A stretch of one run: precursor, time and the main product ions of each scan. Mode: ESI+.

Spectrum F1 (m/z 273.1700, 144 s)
Mz = [79.030,84.083,90.983,111.051,123.088,129.052,146.103,165.004,180.964,189.052,194.920,216.943,217.079,234.953,249.100,252.985,271.155,273.171]
intensity = [12,15,11,16,17,13,12,12,11,13,14,13,11,38,11,11,14,100]

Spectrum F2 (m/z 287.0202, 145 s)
Mz = [80.057,84.089,92.056,93.060,108.051,109.053,110.066,113.064,129.072,130.025,142.070,156.017,185.090,186.999,194.917,225.269,234.954,259.066]
intensity = [21,7,91,5,100,5,22,5,7,5,4,40,5,5,5,5,5,4]

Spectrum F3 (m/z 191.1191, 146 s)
Mz = [79.060,83.065,97.004,107.055,108.086,109.030,111.015,111.982,123.092,128.126,131.080,134.064,146.064,149.085,150.101,152.991,161.057,191.121]
intensity = [25,27,28,66,100,26,30,24,24,33,23,43,33,22,29,35,37,57]

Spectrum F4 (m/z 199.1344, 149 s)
Mz = [83.049,83.957,90.953,101.021,105.078,111.068,123.018,123.088,130.033,144.073,147.040,156.973,174.978,175.980,176.983,191.950,194.989,199.133]
intensity = [18,15,15,15,15,15,28,23,15,16,16,27,100,18,72,17,22,47]

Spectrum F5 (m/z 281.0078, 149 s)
Mz = [83.054,89.110,108.050,121.046,121.104,123.088,125.000,129.971,139.118,140.017,142.084,177.016,181.984,193.977,203.056,215.063,235.002,235.999]
intensity = [23,12,11,14,16,17,12,13,14,18,15,86,13,19,13,13,100,13]

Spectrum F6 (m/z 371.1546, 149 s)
Mz = [81.040,83.056,84.968,95.091,105.061,118.070,120.086,120.983,133.094,134.096,135.079,159.028,164.109,165.083,198.968,210.962,225.044,228.987]
intensity = [4,4,4,4,5,3,4,4,100,16,4,4,14,13,3,5,3,3]

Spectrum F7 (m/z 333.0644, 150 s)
Mz = [81.078,93.074,97.066,103.063,121.044,159.060,166.958,173.017,180.925,184.961,193.063,204.943,206.099,212.954,218.166,219.060,331.210,333.067]
intensity = [9,9,10,11,11,7,9,7,14,15,11,11,28,9,9,8,21,100]

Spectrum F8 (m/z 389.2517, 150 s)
Mz = [77.044,80.067,81.076,133.089,149.028,157.024,178.124,179.127,183.075,184.077,193.951,205.134,206.138,296.093,334.870,369.199,387.238,389.251]
intensity = [3,3,4,5,3,4,16,6,4,3,3,92,20,3,3,3,10,100]

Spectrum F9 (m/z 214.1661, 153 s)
Mz = [79.028,80.037,84.966,92.056,93.042,97.064,98.982,102.975,113.991,117.076,118.952,119.092,121.107,122.032,128.992,177.091,191.149,197.010]
intensity = [65,16,100,14,12,11,12,20,20,15,12,19,13,11,11,14,23,12]

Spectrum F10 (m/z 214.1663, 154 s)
Mz = [75.034,76.036,77.012,79.028,84.967,91.062,95.020,97.035,101.047,102.979,103.071,109.074,117.081,121.111,123.088,140.151,175.034,202.111]
intensity = [27,15,18,100,58,9,13,9,13,15,9,11,13,17,9,9,11,15]

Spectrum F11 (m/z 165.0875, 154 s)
Mz = [79.062,84.966,92.019,93.079,95.015,98.982,100.997,106.034,109.008,115.009,120.985,123.055,123.085,134.985,138.984,146.987,150.875,152.960]
intensity = [10,100,10,9,24,7,7,12,10,8,18,10,12,12,8,8,11,8]

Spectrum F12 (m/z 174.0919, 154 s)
Mz = [77.010,86.012,91.060,95.015,95.093,99.012,116.012,116.973,120.967,122.027,134.075,136.937,142.074,144.971,149.034,151.076,159.020,172.007]
intensity = [19,45,16,100,23,19,13,12,13,34,21,13,12,15,13,14,17,17]

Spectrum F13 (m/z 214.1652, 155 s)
Mz = [75.032,77.012,77.049,79.027,80.030,81.027,84.968,85.056,93.042,95.022,95.094,97.037,102.975,117.078,120.986,155.129,157.025,173.142]
intensity = [12,14,16,100,12,8,50,8,16,24,23,8,10,16,13,12,10,8]

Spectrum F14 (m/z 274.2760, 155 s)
Mz = [84.968,85.106,88.082,91.061,93.078,95.059,104.025,106.092,107.060,156.997,158.991,206.982,230.252,234.952,243.062,244.020,256.271,274.277]
intensity = [8,5,36,5,7,5,5,11,5,5,5,5,16,10,5,5,16,100]

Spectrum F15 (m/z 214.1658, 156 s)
Mz = [75.033,77.011,77.050,79.028,79.060,81.026,83.090,84.966,95.024,97.041,99.071,103.061,105.074,109.051,117.080,120.990,148.980,171.997]
intensity = [16,6,8,100,8,8,6,50,8,5,9,7,5,6,9,8,5,7]

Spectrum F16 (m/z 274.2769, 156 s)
Mz = [88.081,99.109,102.098,122.990,124.971,132.969,133.060,139.039,156.997,157.022,176.978,187.032,198.017,231.105,234.951,248.945,256.272,274.276]
intensity = [8,5,8,5,5,5,6,8,5,9,6,6,5,5,10,5,11,100]

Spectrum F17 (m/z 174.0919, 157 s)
Mz = [76.991,79.030,86.010,93.029,95.016,99.006,102.024,104.019,107.026,107.969,118.986,122.024,127.006,131.080,132.002,132.966,151.076,168.985]
intensity = [7,13,48,8,100,16,12,14,10,8,10,22,9,8,10,20,10,11]

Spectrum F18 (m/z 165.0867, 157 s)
Mz = [74.983,77.011,84.966,95.001,95.016,95.033,103.010,104.020,107.027,120.084,121.090,122.105,122.996,130.045,133.068,146.071,151.077,157.013]
intensity = [10,8,100,10,22,9,8,9,9,9,8,11,10,9,8,10,9,9]

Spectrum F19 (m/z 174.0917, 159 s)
Mz = [77.006,77.022,84.014,86.011,95.016,103.012,116.975,121.972,122.023,127.001,132.966,134.981,142.074,150.983,151.082,152.956,152.997,171.008]
intensity = [11,6,7,39,100,7,13,8,12,8,10,7,14,8,11,7,8,9]

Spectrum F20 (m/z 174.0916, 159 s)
Mz = [74.983,77.005,80.998,86.010,93.983,95.016,97.041,99.010,104.018,122.024,133.063,142.071,151.021,151.076,155.019,159.018,163.028,171.002]
intensity = [11,14,13,57,10,100,7,12,23,20,10,16,11,12,10,11,8,9]

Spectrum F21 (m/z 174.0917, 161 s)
Mz = [77.004,86.010,95.015,103.012,104.038,116.974,118.972,120.060,122.026,124.061,130.053,130.992,132.011,133.064,134.985,151.077,164.955,170.997]
intensity = [7,21,100,7,8,15,17,8,13,7,10,8,23,7,11,21,8,10]

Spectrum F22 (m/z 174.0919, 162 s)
Mz = [84.968,86.011,88.964,93.018,95.015,102.025,102.951,103.010,113.026,117.080,122.024,130.131,130.953,131.079,142.071,151.076,152.991,171.004]
intensity = [10,38,7,20,100,8,8,15,7,7,40,7,7,7,14,18,11,9]

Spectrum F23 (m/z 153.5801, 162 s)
Mz = [76.988,77.007,79.027,81.041,84.089,84.966,86.016,88.995,91.029,95.017,99.065,100.982,102.025,105.046,115.013,118.986,148.999,150.980]
intensity = [16,21,14,10,11,24,14,16,17,100,16,12,10,12,30,12,36,10]

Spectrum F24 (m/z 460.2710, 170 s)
Mz = [81.042,83.056,85.036,86.104,91.062,107.091,108.096,111.054,115.060,119.091,120.093,129.060,133.071,135.086,136.090,281.141,415.217,460.272]
intensity = [4,8,4,3,11,35,4,2,2,100,12,2,4,30,2,3,6,2]

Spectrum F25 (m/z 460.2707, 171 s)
Mz = [79.061,83.057,85.036,91.061,98.993,105.075,107.092,108.095,109.068,117.075,119.091,120.094,129.058,133.070,135.086,281.138,415.217,460.273]
intensity = [3,6,5,14,2,3,45,5,3,3,100,11,4,3,19,3,9,4]

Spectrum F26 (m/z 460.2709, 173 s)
Mz = [79.062,81.039,85.034,86.104,91.061,92.066,98.991,107.092,117.075,119.091,120.096,125.002,133.071,135.085,136.090,184.076,415.213,460.276]
intensity = [5,5,4,7,16,4,4,40,7,100,18,3,3,26,4,3,10,3]

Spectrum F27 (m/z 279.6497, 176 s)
Mz = [81.077,86.103,98.991,104.113,112.997,118.926,125.005,131.007,136.936,154.947,162.951,172.956,180.963,184.077,190.966,198.971,216.983,240.101]
intensity = [21,77,17,100,32,39,47,18,67,56,15,69,29,78,60,43,41,18]

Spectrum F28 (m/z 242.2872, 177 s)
Mz = [83.094,85.109,86.107,98.984,102.974,107.062,113.037,116.051,116.980,119.096,121.106,125.070,127.010,139.012,194.946,202.895,223.947,242.285]
intensity = [4,17,5,4,3,3,4,5,4,4,4,4,5,4,4,3,4,100]

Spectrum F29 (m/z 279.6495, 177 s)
Mz = [81.077,86.103,91.060,104.113,112.996,118.925,125.003,131.009,136.936,149.016,154.946,172.956,180.962,184.078,190.967,198.971,216.983,228.983]
intensity = [15,54,12,100,11,17,30,12,43,11,42,65,27,56,58,28,32,19]

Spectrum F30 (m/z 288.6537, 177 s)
Mz = [86.102,104.112,118.926,125.005,131.007,136.936,139.037,154.946,162.952,172.956,180.962,184.077,185.081,190.967,192.958,210.973,228.977,270.278]
intensity = [43,55,24,31,22,100,13,92,13,69,15,74,13,59,13,27,15,14]

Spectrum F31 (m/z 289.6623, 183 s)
Mz = [81.077,86.104,104.115,105.049,125.006,131.008,136.937,156.980,172.958,174.936,174.990,184.076,190.968,199.943,216.982,228.981,240.101,270.277]
intensity = [32,99,70,20,66,38,59,28,83,23,32,100,76,22,21,22,24,21]

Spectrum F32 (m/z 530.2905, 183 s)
Mz = [79.062,81.078,86.102,91.061,93.076,95.091,104.113,105.076,119.091,121.108,125.006,131.089,172.955,184.077,190.966,198.974,216.983,389.305]
intensity = [58,58,48,62,54,30,100,41,21,18,32,18,19,46,28,17,28,41]

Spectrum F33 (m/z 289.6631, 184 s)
Mz = [86.103,98.993,104.113,112.996,118.928,125.006,136.934,154.944,172.954,173.926,180.961,184.077,190.967,210.974,216.942,216.982,256.004,271.987]
intensity = [35,26,100,18,17,33,44,40,37,16,19,92,47,32,17,42,15,18]

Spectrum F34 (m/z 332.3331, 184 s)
Mz = [86.102,91.061,92.064,98.988,104.111,113.002,128.122,142.064,154.948,172.958,187.013,190.966,240.105,240.209,240.272,241.277,330.340,332.335]
intensity = [3,100,8,2,2,1,1,1,1,1,1,3,2,1,22,2,2,21]

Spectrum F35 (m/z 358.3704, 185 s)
Mz = [85.107,86.066,88.083,89.086,102.097,104.110,106.092,161.142,172.950,184.078,296.334,314.337,315.350,340.360,341.364,358.370]
intensity = [1,1,14,1,5,1,8,1,1,1,1,1,1,7,3,100]

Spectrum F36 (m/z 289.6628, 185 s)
Mz = [79.061,86.102,102.095,104.112,112.997,125.006,131.007,136.937,154.946,172.957,173.931,180.960,184.076,190.967,198.971,199.938,216.961,216.985]
intensity = [20,69,20,100,28,34,26,35,64,57,23,41,62,37,37,25,18,34]

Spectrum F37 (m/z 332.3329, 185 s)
Mz = [86.087,86.099,91.061,97.105,104.116,142.992,154.948,159.005,172.963,174.949,190.969,191.041,240.271,244.957,266.887,290.891,330.337,332.335]
intensity = [3,4,100,5,6,4,5,5,4,4,4,4,22,3,4,5,13,36]

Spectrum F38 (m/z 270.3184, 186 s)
Mz = [85.106,104.113,107.096,109.103,117.018,118.927,126.076,136.915,136.935,149.022,154.946,155.043,159.053,165.979,172.955,190.964,207.953,270.318]
intensity = [3,3,3,3,2,5,2,2,10,2,15,2,2,2,10,11,2,100]

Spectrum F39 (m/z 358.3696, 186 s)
Mz = [88.083,102.098,106.092,107.096,128.064,153.027,154.930,172.958,190.966,310.318,314.346,321.884,331.374,340.355,341.356,347.690,351.273,358.370]
intensity = [16,3,7,1,1,1,1,1,1,1,1,1,1,8,2,1,1,100]

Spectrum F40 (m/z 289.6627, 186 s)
Mz = [83.091,86.103,98.991,102.932,104.114,118.926,125.005,131.006,135.926,136.938,143.003,149.016,154.945,158.940,172.954,184.076,190.966,240.032]
intensity = [16,90,19,17,100,33,24,53,15,26,17,19,18,17,58,89,45,17]

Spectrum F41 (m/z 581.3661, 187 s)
Mz = [86.103,93.078,102.098,104.113,112.053,125.004,139.074,142.064,143.011,155.071,170.096,171.068,184.077,185.080,243.119,270.319,509.267,581.367]
intensity = [32,2,2,6,4,21,2,2,2,6,2,3,68,3,3,4,2,100]

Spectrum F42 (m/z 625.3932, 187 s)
Mz = [86.103,98.040,104.115,111.046,112.054,121.072,125.007,142.066,155.073,156.080,184.076,199.100,270.318,287.146,375.195,553.300,622.424,625.395]
intensity = [6,3,4,5,4,2,5,2,5,3,14,3,2,3,4,4,2,100]

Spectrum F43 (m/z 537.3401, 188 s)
Mz = [86.104,98.040,98.993,104.112,105.116,111.046,125.006,127.044,141.057,154.952,172.953,184.076,186.091,199.096,215.083,270.319,287.147,537.341]
intensity = [9,11,7,9,2,2,4,4,2,2,3,8,4,3,3,3,3,100]

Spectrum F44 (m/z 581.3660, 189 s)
Mz = [84.087,86.104,98.989,104.113,123.082,125.005,142.066,143.019,156.081,184.078,185.078,186.091,190.963,200.099,216.985,270.318,347.165,581.366]
intensity = [3,39,7,4,4,40,8,3,3,100,8,3,6,3,5,6,3,100]

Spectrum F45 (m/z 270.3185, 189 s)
Mz = [83.091,84.050,85.108,86.116,95.093,102.931,104.115,107.096,118.927,136.936,138.959,154.945,172.958,190.967,198.968,202.995,246.011,270.319]
intensity = [2,2,7,3,3,5,4,2,4,14,2,15,18,16,2,2,1,100]

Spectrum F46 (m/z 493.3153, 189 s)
Mz = [86.103,87.107,98.991,104.113,105.117,125.005,142.065,143.014,171.068,172.952,184.078,190.967,243.126,259.120,313.271,421.225,478.333,493.316]
intensity = [52,4,7,37,3,38,4,3,4,3,100,3,3,2,3,3,4,96]

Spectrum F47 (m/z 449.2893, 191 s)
Mz = [79.060,95.068,98.990,107.089,111.048,125.007,154.949,155.015,172.955,199.096,246.921,280.305,311.260,338.168,357.945,383.733,427.834,449.290]
intensity = [3,3,7,3,6,3,3,5,10,5,4,16,5,3,3,3,4,100]

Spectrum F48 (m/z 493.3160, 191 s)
Mz = [81.078,86.104,87.106,95.091,98.992,104.113,105.118,112.052,118.928,125.005,154.946,172.959,184.078,185.081,190.966,313.276,459.216,493.314]
intensity = [3,54,4,2,7,34,4,3,2,52,2,4,100,4,3,2,2,41]

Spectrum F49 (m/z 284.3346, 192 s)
Mz = [74.941,85.111,95.055,136.937,154.947,156.898,158.944,165.023,172.957,174.973,190.963,238.256,242.904,246.080,250.150,268.264,269.929,284.334]
intensity = [5,8,5,40,7,6,7,5,34,6,14,7,8,5,7,8,6,100]

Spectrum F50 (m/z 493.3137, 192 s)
Mz = [81.077,86.103,87.107,98.994,104.114,105.117,109.104,125.005,126.007,127.007,136.939,154.946,172.958,184.077,259.118,313.275,318.321,493.313]
intensity = [9,80,8,11,35,6,3,54,5,3,6,3,4,100,3,4,6,33]

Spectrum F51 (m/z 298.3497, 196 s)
Mz = [86.104,104.113,118.926,136.936,137.941,154.946,161.019,162.948,172.959,180.957,181.832,184.078,190.968,198.971,199.974,204.880,260.017,298.349]
intensity = [16,28,19,34,5,41,5,5,70,10,7,10,43,8,8,6,6,100]

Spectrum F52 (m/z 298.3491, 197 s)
Mz = [79.062,85.105,86.104,104.114,117.031,118.925,125.004,136.935,143.090,154.946,172.929,172.956,180.962,190.967,228.980,230.937,240.102,298.351]
intensity = [8,12,13,24,9,36,13,54,12,25,10,59,16,40,13,8,9,100]

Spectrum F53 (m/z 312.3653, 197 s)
Mz = [85.108,86.104,95.089,104.112,136.937,154.943,156.085,162.943,172.958,173.926,179.031,182.938,190.931,190.958,215.958,216.983,264.963,312.365]
intensity = [4,8,5,8,10,4,5,3,11,3,4,3,4,3,3,5,3,100]

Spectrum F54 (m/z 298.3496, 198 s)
Mz = [86.103,98.994,102.099,104.113,112.993,118.929,136.936,154.946,172.959,180.963,181.032,183.149,184.082,190.965,216.978,228.978,282.276,298.347]
intensity = [17,13,17,34,21,41,51,100,49,27,13,13,17,60,14,38,14,77]

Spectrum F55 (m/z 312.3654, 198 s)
Mz = [102.096,104.112,131.002,136.936,139.031,142.890,149.026,172.956,173.925,174.915,174.947,184.077,192.957,208.943,210.973,256.009,258.007,312.364]
intensity = [17,9,10,13,5,6,8,7,14,6,6,14,6,7,6,6,6,100]

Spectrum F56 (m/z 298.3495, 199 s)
Mz = [81.078,93.079,98.995,104.112,108.095,115.974,118.926,125.005,136.938,154.949,166.099,172.958,184.074,186.223,190.963,215.021,252.247,298.351]
intensity = [9,14,10,17,8,11,14,8,43,25,8,36,13,9,37,8,8,100]

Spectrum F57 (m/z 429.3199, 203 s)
Mz = [86.105,98.986,104.112,125.009,133.070,139.039,172.958,184.077,190.967,195.002,198.971,216.981,231.991,264.937,295.202,337.204,339.221,429.318]
intensity = [16,6,7,11,7,6,12,7,15,6,9,7,7,8,6,6,11,100]

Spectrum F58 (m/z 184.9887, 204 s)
Mz = [79.066,84.952,84.969,95.093,103.957,105.050,108.966,116.977,117.984,118.972,119.983,126.971,132.982,139.995,140.150,142.991,149.977,152.074]
intensity = [33,11,10,32,13,11,10,100,18,20,11,21,11,15,18,16,14,16]

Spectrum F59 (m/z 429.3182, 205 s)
Mz = [85.036,86.103,98.992,125.004,133.071,136.938,154.945,162.953,165.006,169.029,172.958,181.021,190.968,194.024,198.967,334.858,339.221,429.321]
intensity = [26,34,13,10,10,14,8,13,12,11,19,10,20,8,11,8,9,100]

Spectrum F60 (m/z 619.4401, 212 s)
Mz = [85.077,86.104,95.018,96.088,98.991,99.048,125.009,144.941,154.947,184.077,185.083,288.917,319.187,370.695,406.001,439.338,445.733,619.442]
intensity = [2,8,3,2,4,4,4,2,5,27,3,2,3,2,3,5,2,100]

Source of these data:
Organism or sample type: Mus musculus
Instrument: impact
This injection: treatment: uninfected control; extract: organic (dichloromethane:methanol 3:1); time: 8 weeks post-infection; material: ear tissue, lesion site or matched center
Study: Leishmania major ear infection Apr 2017
Repository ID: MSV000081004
